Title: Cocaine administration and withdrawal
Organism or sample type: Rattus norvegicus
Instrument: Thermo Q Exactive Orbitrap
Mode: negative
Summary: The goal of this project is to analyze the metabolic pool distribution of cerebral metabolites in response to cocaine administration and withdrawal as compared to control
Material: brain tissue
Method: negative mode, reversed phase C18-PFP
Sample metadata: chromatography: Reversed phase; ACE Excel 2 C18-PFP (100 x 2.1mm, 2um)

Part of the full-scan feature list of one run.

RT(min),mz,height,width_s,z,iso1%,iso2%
5.21,973.7,8.7e3,4,-,-,-
5.21,928.6,6.7e3,3,-,-,-
5.21,922.9,6.2e3,3,-,-,-
5.22,403.2,3.3e4,2,-,-,-
5.22,357.1,2.8e4,2,-,-,-
5.22,381.0,2.4e4,2,-,-,-
5.22,356.3,2.3e4,2,-,-,-
5.22,896.1,2.1e4,4,-,-,-
5.22,306.3,2.0e4,2,-,-,-
5.22,951.8,1.8e4,4,-,-,-
5.22,113.0,1.4e4,5,-,-,-
5.22,961.1,9.3e3,4,-,-,-
5.22,922.3,8.5e3,4,-,-,-
5.22,720.6,7.5e3,5,-,-,-
5.22,851.6,6.0e3,2,-,-,-
5.23,940.1,2.2e4,7,-,-,-
5.23,957.7,1.5e4,4,-,-,-
5.23,685.4,1.4e4,2,-,-,-
5.23,371.2,1.3e4,7,-,-,-
5.23,961.9,1.2e4,4,1,61,-
5.23,337.4,1.2e4,4,-,-,-
5.23,453.3,1.1e4,4,-,-,-
5.23,900.2,1.1e4,1,-,-,-
5.23,983.1,1.0e4,2,-,-,-
5.23,628.9,7.4e3,2,-,-,-
5.23,986.5,7.0e3,3,-,-,-
5.23,369.3,6.9e3,7,-,-,-
5.23,769.0,6.5e3,2,-,-,-
5.23,984.8,6.1e3,4,1,73,-
5.23,663.3,3.4e4,3,-,-,-
5.23,847.4,3.1e4,2,-,-,-
5.23,475.3,2.8e4,2,-,-,-
5.23,826.5,1.6e4,2,1,43,-
5.23,473.4,1.3e4,6,-,-,-
5.23,981.0,1.3e4,5,-,-,-
5.23,917.2,1.2e4,2,-,-,-
5.23,479.3,1.2e4,2,-,-,-
5.23,329.4,1.2e4,5,-,-,-
5.23,629.9,1.1e4,3,-,-,-
5.23,515.5,1.1e4,3,-,-,-
5.23,799.4,1.0e4,2,-,-,-
5.23,634.5,9.6e3,3,-,-,-
5.23,373.3,9.5e3,3,-,-,-
5.23,632.4,9.2e3,2,-,-,-
5.23,594.7,9.0e3,2,-,-,-
5.23,538.5,8.3e3,3,-,-,-
5.23,581.1,8.2e3,4,-,-,-
5.23,709.4,7.9e3,2,-,-,-
5.23,537.3,7.0e3,2,-,-,-
5.23,651.2,6.7e3,6,-,-,-
5.23,883.4,6.5e3,8,-,-,-
5.23,672.6,6.4e3,4,-,-,-
5.23,470.4,6.0e3,4,-,-,-
5.23,487.9,5.8e3,4,-,-,-
5.24,476.0,3.6e4,1,1,36,-
5.24,435.3,3.4e4,2,-,-,-
5.24,474.0,3.0e4,2,-,-,-
5.24,810.7,2.4e4,7,-,-,-
5.24,850.4,2.0e4,4,-,-,-
5.24,516.4,1.8e4,2,-,-,-
5.24,885.1,1.7e4,2,-,-,-
5.24,943.1,1.7e4,2,1,73,-
5.24,466.1,1.6e4,4,-,-,-
5.24,476.8,1.5e4,3,-,-,-
5.24,849.2,1.5e4,2,-,-,-
5.24,738.6,1.3e4,4,-,-,-
5.24,382.1,1.3e4,4,-,-,-
5.24,480.4,1.1e4,3,-,-,-
5.24,548.7,1.1e4,4,-,-,-
5.24,681.4,1.1e4,3,-,-,-
5.24,421.1,1.0e4,3,-,-,-
5.24,836.4,1.0e4,3,-,-,-
5.24,926.3,1.0e4,2,1,86,-
5.24,678.4,1.0e4,3,-,-,-
5.24,532.4,9.9e3,3,-,-,-
5.24,829.0,9.8e3,3,-,-,-
5.24,718.6,9.5e3,3,-,-,-
5.24,335.3,9.1e3,2,-,-,-
5.24,824.6,9.0e3,2,-,-,-
5.24,123.0,7.6e3,3,-,-,-
5.24,349.3,7.6e3,5,-,-,-
5.24,666.9,7.0e3,5,-,-,-
5.24,536.5,7.0e3,5,-,-,-
5.24,786.9,6.9e3,3,-,-,-
5.24,579.1,6.8e3,2,-,-,-
5.24,322.5,6.7e3,4,-,-,-
5.24,680.5,6.2e3,5,-,-,-
5.24,288.3,6.0e3,6,-,-,-
5.24,406.3,5.8e3,2,-,-,-
5.25,712.5,3.7e4,6,-,-,-
5.25,834.6,3.7e4,4,-,-,-
5.25,398.3,3.3e4,2,-,-,-
5.25,438.5,3.0e4,3,-,-,-
5.25,429.0,1.6e4,4,-,-,-
5.25,797.0,1.6e4,2,-,-,-
5.25,364.4,1.5e4,2,-,-,-
5.25,727.8,1.5e4,6,-,-,-
5.25,916.5,1.4e4,2,-,-,-
5.25,430.3,1.3e4,3,-,-,-
5.25,808.4,1.2e4,2,-,-,-
